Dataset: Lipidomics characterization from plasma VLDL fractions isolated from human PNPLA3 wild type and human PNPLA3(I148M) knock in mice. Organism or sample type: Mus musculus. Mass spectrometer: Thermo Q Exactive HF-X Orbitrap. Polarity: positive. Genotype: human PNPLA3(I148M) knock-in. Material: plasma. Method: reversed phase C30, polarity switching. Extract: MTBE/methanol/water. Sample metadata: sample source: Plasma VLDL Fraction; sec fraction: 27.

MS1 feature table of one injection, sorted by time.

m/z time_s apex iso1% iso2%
701.5828 1252 1.8e5 - -
893.6995 1253 9.1e5 77 33
575.5034 1253 4.1e5 - -
934.8585 1253 3.7e5 - -
935.8622 1253 3.6e5 - -
599.5037 1253 3.5e5 - -
319.2843 1253 2.2e5 - -
282.1175 1253 2.2e5 - -
257.1607 1253 2.1e5 - -
266.2226 1253 1.8e5 - -
765.7200 1253 1.9e5 - -
288.1299 1253 1.7e5 - -
244.1656 1254 3.2e5 - -
713.6561 1254 2.3e5 - -
243.1815 1254 2.0e5 - -
204.1237 1254 1.5e5 - -
260.1353 1255 3.6e5 - -
759.6733 1255 2.9e5 - -
969.7328 1255 2.5e5 - -
237.1955 1255 2.2e5 - -
267.1566 1255 2.1e5 - -
483.2717 1255 1.7e5 - -
329.1568 1255 1.6e5 - -
229.1658 1256 2.9e5 - -
353.1546 1256 2.7e5 - -
216.1455 1256 2.0e5 - -
248.1868 1256 1.8e5 - -
700.6319 1257 7.5e5 - -
332.1489 1257 1.8e5 - -
943.7192 1258 4.8e5 56 -
705.5858 1258 3.8e5 67 -
230.6913 1258 3.6e5 - -
230.6986 1258 2.5e5 - -
313.1618 1258 2.5e5 - -
301.1620 1258 2.4e5 - -
230.9422 1258 2.4e5 - -
978.8177 1258 2.3e5 - -
390.2977 1258 2.3e5 - -
373.1833 1258 2.0e5 - -
230.9492 1258 1.8e5 - -
908.8441 1259 4.5e5 - -
808.7399 1259 3.6e5 - -
815.7833 1259 3.6e5 74 -
301.1261 1259 1.5e5 - -
910.8574 1260 2.6e5 - -
1000.8337 1260 2.4e5 90 -
213.0868 1260 2.2e5 - -
356.2852 1260 1.6e5 - -
901.7263 1260 8.3e5 58 -
967.8084 1260 3.9e5 76 -
272.1547 1260 3.1e5 - -
748.5241 1260 3.0e5 - -
325.1615 1260 2.7e5 - -
726.6108 1260 2.5e5 - -
979.7708 1260 2.3e5 - -
715.6062 1260 2.3e5 - -
702.5368 1260 2.1e5 - -
425.2873 1260 1.9e5 - -
378.3210 1260 1.7e5 - -
851.6789 1262 8.6e5 75 23
551.2409 1262 2.5e5 - -
891.7419 1262 2.4e5 84 -
406.3108 1262 2.2e5 - -
385.2926 1262 2.1e5 - -
221.1013 1262 1.9e5 - -
279.1440 1262 1.6e5 - -
338.2174 1262 1.6e5 - -
865.7263 1262 3.7e5 74 -
931.8101 1262 1.7e5 - -
740.5779 1263 2.1e5 - -
956.7752 1263 1.9e5 - -
215.0791 1264 3.7e5 - -
661.6614 1264 2.6e5 - -
409.1983 1264 2.0e5 - -
689.6931 1264 1.8e5 - -
291.2537 1264 1.7e5 - -
761.6725 1264 1.7e5 - -
227.1002 1265 3.3e5 - -
214.1299 1265 3.1e5 - -
913.8044 1265 2.8e5 - -
270.1423 1265 2.5e5 - -
770.6901 1265 2.5e5 - -
659.6035 1265 2.2e5 - -
255.2177 1265 1.9e5 - -
325.2598 1265 1.6e5 - -
281.1593 1265 1.6e5 - -
945.7304 1266 3.0e5 - -
266.1728 1266 2.9e5 - -
231.1953 1266 2.5e5 - -
989.8633 1266 2.1e5 94 -
232.1544 1266 1.9e5 - -
814.7146 1266 1.9e5 - -
438.2277 1266 1.8e5 - -
533.5407 1267 2.2e5 - -
308.2431 1267 2.0e5 - -
231.1198 1267 1.7e5 - -
376.3185 1268 5.8e5 - -
392.3135 1268 3.4e5 - -
919.7167 1268 3.1e5 - -
224.6916 1268 2.7e5 - -
406.2929 1268 2.2e5 - -
381.1495 1268 1.8e5 - -
714.6031 1268 4.8e5 - -
224.9426 1268 1.8e5 - -
325.1985 1268 1.6e5 - -
785.6882 1269 3.1e5 - -
729.6574 1270 4.2e5 - -
202.1437 1270 3.0e5 - -
388.2541 1270 2.6e5 - -
239.0802 1270 2.3e5 - -
591.5649 1270 1.9e5 - -
210.0985 1270 1.9e5 - -
897.8391 1271 9.3e5 52 -
925.8611 1271 4.4e5 - -
931.8688 1271 3.5e5 - -
665.5995 1271 2.5e5 - -
644.4951 1271 2.0e5 - -
896.8411 1272 8.9e5 - -
827.7860 1272 7.6e5 - -
870.8282 1272 5.5e5 - -
231.0933 1272 4.1e5 - -
269.0646 1272 3.0e5 - -
224.8159 1272 3.0e5 - -
231.1592 1272 2.8e5 - -
272.9695 1272 2.8e5 - -
263.1863 1272 2.4e5 - -
217.1199 1272 1.8e5 - -
977.8355 1273 6.8e5 51 -
207.1603 1273 4.6e5 - -
350.2981 1273 4.3e5 - -
276.1066 1273 4.2e5 - -
280.0966 1273 3.6e5 - -
512.3010 1273 3.4e5 - -
647.6278 1273 2.9e5 - -
295.2126 1273 2.3e5 - -
261.1960 1273 2.2e5 - -
224.8111 1274 5.5e5 - -
254.0941 1274 5.0e5 - -
285.1670 1274 4.8e5 - -
921.7312 1274 4.5e5 - -
936.8017 1274 3.8e5 86 -
746.6597 1274 3.7e5 - -
319.2842 1274 3.5e5 - -
235.1551 1274 3.3e5 - -
266.1474 1274 2.5e5 - -
249.1552 1274 2.1e5 - -
225.1953 1275 8.0e5 - -
225.2021 1275 5.2e5 - -
221.1397 1275 5.2e5 - -
218.1329 1275 4.9e5 - -
331.1723 1275 4.7e5 - -
364.3419 1275 4.6e5 - -
225.4462 1275 4.2e5 - -
225.4528 1275 4.1e5 - -
317.1568 1275 3.9e5 - -
290.2337 1275 3.7e5 - -
617.6347 1275 3.6e5 - -
956.8279 1275 3.4e5 - -
913.8057 1275 3.2e5 - -
301.4895 1275 3.1e5 - -
420.3316 1275 2.4e5 - -
207.1241 1275 4.6e5 - -
211.1805 1275 3.8e5 - -
1051.9155 1275 3.4e5 - -
686.6569 1275 2.9e5 - -
701.5831 1275 2.8e5 - -
717.6143 1275 2.8e5 - -
301.4868 1275 2.7e5 - -
201.1597 1275 2.7e5 - -
269.1971 1275 2.6e5 - -
875.8908 1276 9.3e5 - -
577.5180 1276 7.7e5 39 -
213.1962 1276 5.7e5 - -
679.6345 1276 3.7e5 - -
993.7837 1276 3.4e5 - -
748.5254 1276 3.2e5 - -
255.2177 1276 2.7e5 - -
241.0957 1276 2.6e5 - -
276.1191 1276 2.5e5 - -
542.4270 1276 2.5e5 - -
218.9491 1277 9.7e5 - -
875.6893 1277 9.5e5 - -
916.8325 1277 9.0e5 - -
1031.8987 1277 7.8e5 72 -
796.7408 1277 7.5e5 44 -
293.2334 1277 6.7e5 - -
439.3825 1277 5.7e5 - -
774.6919 1277 5.5e5 - -
257.1244 1277 5.2e5 - -
760.6670 1277 4.9e5 - -
261.1315 1277 4.8e5 - -
393.3327 1277 4.0e5 - -
339.1389 1277 4.0e5 - -
267.2179 1277 3.6e5 - -
244.1656 1277 3.5e5 - -
255.0854 1277 3.2e5 - -
874.3079 1277 3.1e5 - -
295.2491 1277 2.7e5 - -
293.2698 1277 2.6e5 - -
790.6863 1278 7.4e5 - -
915.8157 1278 4.7e5 - -
277.2384 1278 4.4e5 - -
995.7959 1278 4.1e5 65 -
212.1882 1278 3.0e5 - -
343.2241 1278 2.8e5 - -
212.1942 1278 2.7e5 - -
600.4684 1278 2.4e5 - -
743.6775 1278 2.1e5 - -
252.1451 1278 2.0e5 - -
997.8533 1279 5.5e5 58 -
786.6835 1279 4.5e5 - -
315.1775 1279 3.1e5 - -
255.0749 1279 3.0e5 - -
938.8175 1279 2.7e5 - -
269.1605 1279 2.5e5 - -
283.1875 1279 2.3e5 - -
243.1565 1279 1.9e5 - -
265.0035 1279 1.8e5 - -
408.3323 1279 1.7e5 - -
931.7720 1280 7.0e5 68 -
785.6704 1280 6.3e5 - -
453.3982 1280 2.3e5 - -
869.7003 1281 3.7e5 - -
227.1002 1281 3.6e5 - -
202.1381 1281 2.7e5 - -
406.2930 1281 2.0e5 - -
912.8014 1282 4.5e5 - -
374.3028 1282 3.7e5 - -
443.3344 1282 2.7e5 - -
212.1587 1282 1.7e5 - -
272.1547 1283 3.3e5 - -
766.7180 1283 2.1e5 - -
457.2773 1283 1.9e5 - -
278.1600 1283 1.6e5 - -
266.1727 1283 2.8e5 - -
989.8631 1283 2.7e5 - -
233.0790 1283 2.6e5 - -
415.3031 1283 2.6e5 - -
872.7708 1283 1.5e5 - -
712.6035 1284 8.0e5 52 -
215.1254 1284 4.1e5 - -
267.1567 1285 1.6e5 - -
234.0973 1286 7.6e5 - -
251.1115 1286 4.7e5 - -
409.3121 1286 3.1e5 - -
867.7418 1286 3.1e5 79 -
957.7854 1286 2.8e5 - -
886.7867 1286 2.4e5 - -
933.8246 1286 2.2e5 - -
325.1615 1286 2.0e5 - -
751.6329 1286 1.9e5 - -
702.5369 1286 1.7e5 - -
420.3318 1286 1.5e5 - -
1006.8606 1287 8.8e5 32 -
223.1173 1287 4.0e5 - -
936.8751 1287 3.6e5 - -
341.2661 1287 3.4e5 - -
344.1762 1287 2.8e5 - -
289.1620 1287 2.4e5 - -
437.1935 1287 2.3e5 - -
882.7920 1287 2.2e5 - -
381.3518 1287 1.8e5 - -
1021.8546 1287 1.8e5 - -
814.7156 1287 1.8e5 - -
212.1758 1287 1.6e5 - -
250.1777 1288 8.7e5 - -
931.7726 1288 7.0e5 - -
310.2351 1288 5.5e5 - -
726.6157 1288 4.5e5 39 -
688.6384 1288 4.2e5 - -
517.2565 1288 3.7e5 - -
276.1067 1288 3.6e5 - -
213.1097 1288 3.3e5 - -
739.5726 1288 3.1e5 56 -
365.1358 1288 3.0e5 - -
998.8593 1288 2.8e5 - -
204.1595 1288 2.1e5 - -
263.1492 1288 2.0e5 - -
329.1935 1288 1.8e5 - -
432.2804 1288 1.8e5 - -
301.1262 1288 1.8e5 - -
765.7198 1288 1.5e5 - -
914.8181 1289 8.9e5 62 -
285.1308 1289 8.3e5 - -
237.0959 1289 4.2e5 - -
443.1830 1289 3.4e5 - -
299.1098 1289 3.4e5 - -
955.7734 1289 3.1e5 86 -
1002.8496 1289 2.7e5 58 -
237.1334 1289 2.6e5 - -
283.2244 1289 2.4e5 - -
221.1011 1289 2.2e5 - -
799.6504 1289 2.0e5 - -
686.4395 1289 1.9e5 - -
212.1396 1289 1.9e5 - -
220.1057 1289 1.8e5 - -
207.1492 1289 1.7e5 - -
248.1869 1289 1.6e5 - -
325.1983 1289 1.6e5 - -
680.5787 1290 2.8e5 - -
770.6908 1290 2.1e5 - -
313.9962 1290 1.9e5 - -
561.5720 1290 1.6e5 - -
367.3360 1290 3.9e5 - -
279.1063 1290 3.5e5 - -
705.5907 1290 2.3e5 - -
761.6728 1290 2.1e5 - -
294.9389 1290 1.8e5 - -
356.2853 1290 1.7e5 - -
810.7551 1291 5.4e5 61 -
413.2661 1291 5.0e5 - -
893.7582 1291 4.4e5 51 -
685.4364 1291 3.9e5 - -
406.3292 1291 3.5e5 - -
986.8905 1291 2.8e5 - -
385.2926 1291 2.5e5 - -
268.1761 1291 2.3e5 - -
409.1984 1291 2.1e5 - -
311.2556 1291 1.8e5 - -
320.2557 1292 1.9e5 - -
730.6591 1292 1.8e5 - -
214.1802 1292 1.7e5 - -
341.1116 1292 1.6e5 - -
979.8507 1293 2.5e5 - -
659.6040 1293 2.0e5 - -
255.1062 1295 9.6e5 - -
942.8483 1295 6.7e5 - -
693.5584 1295 6.3e5 - -
858.7917 1295 3.8e5 - -
381.1495 1295 2.1e5 - -
390.2979 1296 2.2e5 - -
875.7537 1296 2.2e5 - -
210.0984 1296 1.8e5 - -
970.8613 1297 2.7e5 - -
261.0658 1297 2.7e5 - -
1071.9410 1297 2.0e5 - -
341.1569 1297 1.7e5 - -
253.1271 1298 5.9e5 - -
997.8608 1298 5.0e5 - -
226.1912 1298 4.5e5 - -
225.6995 1298 3.7e5 - -
207.0853 1298 3.2e5 - -
225.9505 1298 2.8e5 - -
225.7058 1298 2.8e5 - -
923.7462 1298 2.5e5 - -
232.1545 1298 2.2e5 - -
308.2431 1298 2.1e5 - -
295.2128 1298 1.9e5 - -
343.2454 1298 1.6e5 - -
603.5349 1299 9.2e5 - -
943.8482 1299 8.3e5 - -
785.6880 1299 3.8e5 - -
281.1221 1299 3.6e5 - -
978.8468 1299 3.4e5 - -
945.8558 1299 3.2e5 - -
1079.9467 1299 2.8e5 - -
345.1884 1299 2.7e5 - -
313.1618 1299 2.5e5 - -
225.9566 1299 2.3e5 - -
323.1453 1299 2.1e5 - -
243.1815 1299 2.1e5 - -
327.1777 1299 2.1e5 - -
453.3980 1299 1.8e5 - -
669.6289 1299 1.7e5 - -
219.2023 1300 9.0e5 - -
219.4463 1300 7.3e5 - -
919.8453 1300 7.1e5 63 -
897.7322 1300 7.0e5 - -
932.8300 1300 6.8e5 - -
898.7343 1300 6.4e5 - -
219.4531 1300 5.5e5 - -
918.8468 1300 4.8e5 - -
1033.9131 1300 4.6e5 84 -
997.8119 1300 4.0e5 - -
224.1757 1300 3.3e5 - -
244.1405 1300 2.1e5 - -
726.6119 1300 2.1e5 - -
287.1467 1300 1.9e5 - -
240.1453 1300 1.9e5 - -
265.1266 1300 1.7e5 - -
288.1301 1300 1.7e5 - -
933.7870 1300 5.1e5 - -
917.8309 1300 4.7e5 - -
909.8148 1300 3.8e5 - -
240.1706 1300 2.4e5 - -
725.6886 1300 1.9e5 - -
327.3008 1300 1.8e5 - -
321.2644 1300 1.7e5 - -
216.1456 1300 1.6e5 - -
381.3518 1301 8.5e5 26 -
747.5237 1301 6.1e5 - -
999.8692 1301 6.0e5 73 -
268.1021 1301 2.7e5 - -
257.1607 1301 2.5e5 - -
265.2387 1301 2.1e5 - -
432.2805 1301 1.8e5 - -
701.5830 1302 2.7e5 - -
212.6978 1302 2.3e5 - -
859.7611 1302 2.0e5 - -
267.1814 1303 4.9e5 - -
